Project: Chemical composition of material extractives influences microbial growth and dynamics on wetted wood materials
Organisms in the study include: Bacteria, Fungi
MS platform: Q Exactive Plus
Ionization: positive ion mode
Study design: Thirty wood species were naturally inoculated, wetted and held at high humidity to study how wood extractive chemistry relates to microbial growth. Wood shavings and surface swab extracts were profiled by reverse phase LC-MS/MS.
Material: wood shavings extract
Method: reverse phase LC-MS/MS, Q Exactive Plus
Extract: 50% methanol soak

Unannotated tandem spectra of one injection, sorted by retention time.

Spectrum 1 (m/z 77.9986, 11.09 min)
63.998 : 100%; 61.011 : 19%; 58.087 : 8%; 68.898 : 7%; 53.401 : 7%; 69.907 : 7%; 54.088 : 6%

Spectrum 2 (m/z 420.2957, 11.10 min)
75.026 : 100%; 149.045 : 91%; 360.237 : 38%; 286.218 : 28%; 117.073 : 24%; 74.096 : 20%; 304.230 : 15%; 167.056 : 8%; 248.949 : 7%; 149.024 : 7%; 151.024 : 5%; 93.037 : 5%; 217.088 : 4%; 171.137 : 4%

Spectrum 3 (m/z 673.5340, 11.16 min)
75.026 : 100%; 117.073 : 30%; 286.219 : 18%; 304.230 : 10%; 328.266 : 10%; 93.036 : 7%; 89.042 : 4%

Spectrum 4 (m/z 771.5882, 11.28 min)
360.237 : 100%; 149.045 : 53%; 328.265 : 16%; 361.240 : 14%; 286.218 : 8%; 167.055 : 7%; 75.026 : 2%

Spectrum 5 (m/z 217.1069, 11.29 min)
155.070 : 100%; 217.105 : 94%; 173.081 : 87%; 111.044 : 57%; 135.926 : 25%; 69.070 : 20%; 83.049 : 18%; 111.117 : 15%; 101.060 : 12%; 133.928 : 7%; 190.108 : 5%; 199.097 : 5%; 55.054 : 4%; 89.060 : 4%

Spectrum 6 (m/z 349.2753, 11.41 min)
77.023 : 100%; 75.026 : 75%; 288.219 : 71%; 230.211 : 37%; 76.025 : 25%; 306.229 : 25%; 119.069 : 17%; 289.221 : 17%; 287.222 : 11%; 95.033 : 10%; 231.215 : 10%; 307.233 : 9%; 76.029 : 5%; 71.085 : 4%

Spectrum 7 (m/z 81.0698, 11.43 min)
81.070 : 100%; 79.054 : 82%

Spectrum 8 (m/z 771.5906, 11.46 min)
360.237 : 100%; 149.045 : 52%; 328.266 : 15%; 361.238 : 15%; 286.219 : 11%; 167.056 : 8%; 75.026 : 2%; 150.046 : 2%; 304.232 : 2%

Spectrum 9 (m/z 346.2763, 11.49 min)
75.026 : 100%; 286.219 : 65%; 304.229 : 18%; 117.073 : 16%; 287.222 : 8%; 93.036 : 6%; 242.230 : 5%; 230.211 : 5%; 89.041 : 3%; 305.232 : 3%; 76.025 : 2%; 260.239 : 2%

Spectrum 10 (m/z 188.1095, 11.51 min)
69.045 : 100%; 75.026 : 43%; 145.059 : 32%; 106.904 : 16%; 147.931 : 16%; 188.107 : 7%; 105.954 : 7%; 95.032 : 6%; 102.037 : 6%; 171.075 : 6%; 169.098 : 5%; 70.048 : 4%; 81.070 : 4%; 125.096 : 4%

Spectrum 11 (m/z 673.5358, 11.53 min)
75.026 : 100%; 117.073 : 36%; 286.219 : 23%; 304.230 : 9%; 328.266 : 8%; 93.036 : 7%; 89.041 : 4%; 76.026 : 2%; 287.223 : 2%

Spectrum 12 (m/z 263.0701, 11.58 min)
75.026 : 100%; 263.072 : 29%; 258.152 : 19%; 207.081 : 9%; 113.964 : 8%; 93.036 : 5%; 170.800 : 5%

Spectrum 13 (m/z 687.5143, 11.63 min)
75.026 : 100%; 117.073 : 39%; 286.220 : 16%; 328.264 : 7%; 341.265 : 5%; 239.035 : 4%; 93.037 : 4%; 235.957 : 4%; 360.230 : 4%; 298.834 : 4%; 76.025 : 3%; 75.907 : 3%

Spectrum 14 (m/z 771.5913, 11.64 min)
360.237 : 100%; 149.045 : 41%; 328.267 : 13%; 361.240 : 12%; 286.220 : 9%; 167.055 : 5%; 75.026 : 5%

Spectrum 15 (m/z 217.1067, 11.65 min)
155.070 : 100%; 217.105 : 97%; 173.080 : 93%; 111.044 : 69%; 83.049 : 27%; 69.070 : 23%; 135.926 : 9%; 190.108 : 8%; 199.098 : 8%; 56.959 : 5%; 79.960 : 5%; 55.054 : 5%

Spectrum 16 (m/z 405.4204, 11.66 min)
405.421 : 100%; 75.026 : 13%; 59.060 : 11%; 118.068 : 7%; 300.236 : 6%; 143.045 : 6%; 78.032 : 5%

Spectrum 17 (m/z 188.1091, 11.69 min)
69.045 : 100%; 75.026 : 36%; 145.059 : 36%; 106.904 : 18%; 147.931 : 16%; 105.954 : 14%; 171.075 : 8%; 188.108 : 6%; 77.022 : 6%; 102.037 : 6%; 169.096 : 5%; 172.810 : 4%; 127.965 : 4%; 113.089 : 4%

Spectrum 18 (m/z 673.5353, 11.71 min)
75.026 : 100%; 117.073 : 35%; 286.219 : 20%; 328.266 : 10%; 304.230 : 9%; 93.036 : 6%; 89.042 : 4%

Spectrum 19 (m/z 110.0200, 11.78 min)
77.999 : 100%; 87.004 : 27%; 72.937 : 16%; 67.054 : 11%; 106.140 : 11%; 84.877 : 10%; 70.076 : 10%; 63.946 : 9%; 68.993 : 9%

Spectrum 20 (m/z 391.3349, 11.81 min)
75.026 : 100%; 149.023 : 93%; 286.220 : 42%; 117.073 : 34%; 304.229 : 16%; 373.319 : 5%; 154.138 : 5%; 192.144 : 5%; 93.036 : 5%; 203.073 : 4%; 298.741 : 4%; 138.923 : 4%; 57.935 : 4%; 119.865 : 4%

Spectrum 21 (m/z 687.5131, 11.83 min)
75.026 : 100%; 117.073 : 35%; 286.219 : 15%; 328.265 : 10%; 226.180 : 9%; 304.229 : 4%; 256.209 : 3%; 89.042 : 3%; 93.036 : 3%; 160.079 : 2%; 364.425 : 2%; 351.866 : 2%

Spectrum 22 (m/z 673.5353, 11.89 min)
75.026 : 100%; 117.073 : 30%; 286.219 : 18%; 304.230 : 9%; 328.265 : 8%; 93.037 : 6%; 89.042 : 3%; 287.222 : 2%; 76.025 : 2%

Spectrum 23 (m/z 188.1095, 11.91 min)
69.045 : 100%; 75.026 : 41%; 145.059 : 37%; 105.953 : 24%; 147.931 : 21%; 106.904 : 19%; 169.096 : 8%; 188.108 : 8%; 77.022 : 6%; 120.047 : 4%; 64.007 : 4%

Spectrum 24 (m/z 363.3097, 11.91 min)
75.026 : 100%; 286.219 : 88%; 304.229 : 17%; 117.073 : 12%; 154.824 : 7%; 60.008 : 6%; 56.897 : 6%; 54.987 : 5%

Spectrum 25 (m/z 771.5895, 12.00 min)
360.237 : 100%; 149.045 : 54%; 361.240 : 15%; 328.266 : 14%; 286.220 : 11%; 75.026 : 5%; 167.055 : 5%

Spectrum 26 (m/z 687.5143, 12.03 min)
75.026 : 100%; 117.073 : 36%; 226.180 : 12%; 328.265 : 9%; 286.221 : 5%; 93.037 : 4%; 89.041 : 4%; 574.214 : 3%; 183.173 : 3%; 130.164 : 3%; 370.995 : 3%

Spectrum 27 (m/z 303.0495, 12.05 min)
303.049 : 100%; 286.219 : 28%; 75.026 : 11%; 135.044 : 3%; 153.055 : 3%; 163.038 : 2%; 86.983 : 2%; 211.990 : 2%

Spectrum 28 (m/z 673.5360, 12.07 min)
75.026 : 100%; 117.073 : 31%; 286.219 : 20%; 304.230 : 10%; 328.266 : 10%; 93.036 : 8%; 89.042 : 3%; 76.026 : 2%

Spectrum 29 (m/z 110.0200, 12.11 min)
87.004 : 100%; 77.999 : 86%; 99.013 : 26%; 72.937 : 21%; 85.902 : 18%

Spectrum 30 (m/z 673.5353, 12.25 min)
75.026 : 100%; 117.073 : 34%; 286.219 : 22%; 328.265 : 11%; 304.229 : 7%; 93.037 : 7%; 89.042 : 4%; 287.222 : 2%

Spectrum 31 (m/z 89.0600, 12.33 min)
70.065 : 100%; 72.081 : 82%; 72.044 : 59%

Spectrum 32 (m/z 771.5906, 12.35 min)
360.238 : 100%; 149.045 : 46%; 328.266 : 14%; 361.239 : 12%; 286.220 : 8%; 167.055 : 6%; 75.026 : 4%

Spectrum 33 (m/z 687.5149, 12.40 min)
75.026 : 100%; 117.073 : 29%; 286.219 : 11%; 226.180 : 7%; 328.265 : 7%; 93.036 : 5%; 304.229 : 4%; 183.174 : 3%; 89.042 : 3%

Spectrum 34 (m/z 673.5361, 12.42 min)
75.026 : 100%; 117.073 : 36%; 286.219 : 22%; 328.266 : 9%; 304.230 : 8%; 93.037 : 7%; 89.042 : 4%; 76.025 : 2%

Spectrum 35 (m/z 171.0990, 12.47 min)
89.071 : 100%; 171.099 : 64%; 72.044 : 62%; 131.052 : 6%; 90.990 : 5%

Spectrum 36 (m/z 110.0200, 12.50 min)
87.004 : 100%; 88.004 : 99%; 79.877 : 85%; 77.998 : 82%; 84.087 : 79%; 55.972 : 73%

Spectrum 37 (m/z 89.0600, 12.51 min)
72.044 : 100%; 70.065 : 100%; 72.080 : 73%; 60.005 : 54%; 63.900 : 45%

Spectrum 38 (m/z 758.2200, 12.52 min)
281.051 : 100%; 149.045 : 76%; 73.047 : 54%; 221.084 : 50%; 299.061 : 46%; 341.017 : 33%; 225.043 : 27%; 359.028 : 21%; 344.975 : 15%; 282.051 : 12%; 355.069 : 12%; 285.010 : 11%; 239.095 : 10%; 167.055 : 9%

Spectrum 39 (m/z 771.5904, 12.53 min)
360.237 : 100%; 149.045 : 45%; 328.266 : 16%; 361.239 : 10%; 286.219 : 8%; 167.055 : 5%; 75.026 : 5%

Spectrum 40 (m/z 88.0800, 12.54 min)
70.065 : 100%; 72.044 : 7%; 58.912 : 6%

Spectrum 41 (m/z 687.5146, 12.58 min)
75.026 : 100%; 117.073 : 35%; 286.219 : 12%; 226.180 : 7%; 328.266 : 7%; 304.231 : 6%; 93.037 : 3%; 89.042 : 3%; 300.198 : 2%; 378.301 : 2%

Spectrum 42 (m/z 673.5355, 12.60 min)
75.026 : 100%; 117.073 : 31%; 286.219 : 21%; 304.230 : 10%; 328.266 : 9%; 93.037 : 7%; 89.042 : 3%

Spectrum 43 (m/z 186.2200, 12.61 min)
167.100 : 100%; 69.045 : 57%; 186.222 : 42%; 168.102 : 36%; 143.064 : 33%; 75.026 : 23%; 145.059 : 18%; 103.956 : 13%; 169.096 : 8%; 144.066 : 4%; 169.079 : 4%; 57.070 : 4%; 171.075 : 3%; 95.032 : 3%

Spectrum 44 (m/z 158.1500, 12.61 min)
158.154 : 100%; 102.091 : 21%; 117.959 : 6%; 116.913 : 4%; 153.130 : 4%; 54.005 : 4%

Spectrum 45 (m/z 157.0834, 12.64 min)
157.083 : 100%; 102.091 : 11%; 115.964 : 3%; 125.130 : 3%; 75.026 : 2%; 80.065 : 2%; 64.922 : 2%

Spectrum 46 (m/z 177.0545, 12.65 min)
149.023 : 100%; 120.081 : 39%; 118.032 : 10%; 73.065 : 8%

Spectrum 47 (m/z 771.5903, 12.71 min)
360.238 : 100%; 149.045 : 45%; 361.240 : 14%; 328.266 : 14%; 286.219 : 9%; 167.056 : 6%; 75.026 : 4%; 304.230 : 3%; 163.060 : 3%; 151.024 : 2%

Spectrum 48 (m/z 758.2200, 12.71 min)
281.051 : 100%; 149.045 : 76%; 73.047 : 56%; 221.084 : 52%; 299.061 : 49%; 341.017 : 36%; 225.043 : 24%; 359.028 : 21%; 282.052 : 12%; 239.094 : 11%; 344.976 : 11%; 285.010 : 11%; 355.069 : 11%; 167.055 : 9%

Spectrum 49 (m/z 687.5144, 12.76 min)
75.026 : 100%; 117.073 : 37%; 286.219 : 13%; 226.180 : 13%; 93.037 : 8%; 304.230 : 7%; 328.266 : 6%; 89.042 : 3%; 183.175 : 2%; 149.045 : 2%

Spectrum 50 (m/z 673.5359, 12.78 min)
75.026 : 100%; 117.073 : 33%; 286.219 : 20%; 304.230 : 9%; 328.265 : 9%; 93.036 : 6%; 89.042 : 4%

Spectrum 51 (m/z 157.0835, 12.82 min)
157.083 : 100%; 102.091 : 12%; 151.970 : 3%; 147.919 : 3%; 75.026 : 3%; 87.032 : 2%

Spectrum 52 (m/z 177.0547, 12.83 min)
149.023 : 100%; 120.081 : 44%; 79.880 : 6%; 79.874 : 5%

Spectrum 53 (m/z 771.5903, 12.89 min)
360.237 : 100%; 149.045 : 48%; 328.266 : 14%; 361.240 : 12%; 286.220 : 9%; 167.055 : 7%; 75.026 : 4%; 304.230 : 3%; 163.060 : 3%; 329.270 : 2%; 150.045 : 2%

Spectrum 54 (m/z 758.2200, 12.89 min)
281.051 : 100%; 149.045 : 75%; 73.047 : 54%; 221.084 : 49%; 299.061 : 49%; 341.017 : 33%; 225.043 : 23%; 359.027 : 19%; 344.976 : 14%; 285.009 : 12%; 355.069 : 12%; 282.051 : 11%; 239.094 : 11%; 167.055 : 9%

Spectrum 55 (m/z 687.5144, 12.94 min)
75.026 : 100%; 117.073 : 33%; 226.179 : 11%; 286.220 : 8%; 304.229 : 7%; 93.036 : 6%; 328.264 : 4%; 89.041 : 2%; 149.045 : 2%; 183.174 : 2%; 256.210 : 2%

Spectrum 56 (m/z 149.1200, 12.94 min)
73.065 : 100%; 59.049 : 63%; 121.028 : 4%

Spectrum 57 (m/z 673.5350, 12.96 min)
75.026 : 100%; 117.073 : 32%; 286.219 : 20%; 304.229 : 10%; 328.265 : 10%; 93.036 : 6%; 89.041 : 4%

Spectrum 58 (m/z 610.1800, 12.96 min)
73.047 : 100%; 221.084 : 88%; 355.069 : 83%; 285.009 : 70%; 149.045 : 48%; 281.051 : 43%; 268.978 : 38%; 299.061 : 25%; 239.095 : 19%; 356.070 : 13%; 344.974 : 10%; 222.085 : 9%; 91.057 : 8%; 225.043 : 8%

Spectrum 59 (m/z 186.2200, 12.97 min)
167.100 : 100%; 69.045 : 41%; 186.221 : 32%; 168.102 : 31%; 143.063 : 28%; 75.026 : 22%; 145.059 : 17%; 169.079 : 12%; 103.955 : 10%; 169.095 : 7%; 144.064 : 4%; 79.925 : 3%; 77.021 : 3%; 150.096 : 3%

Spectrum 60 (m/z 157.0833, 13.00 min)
157.083 : 100%; 102.091 : 13%; 82.984 : 3%; 73.065 : 3%; 79.934 : 3%
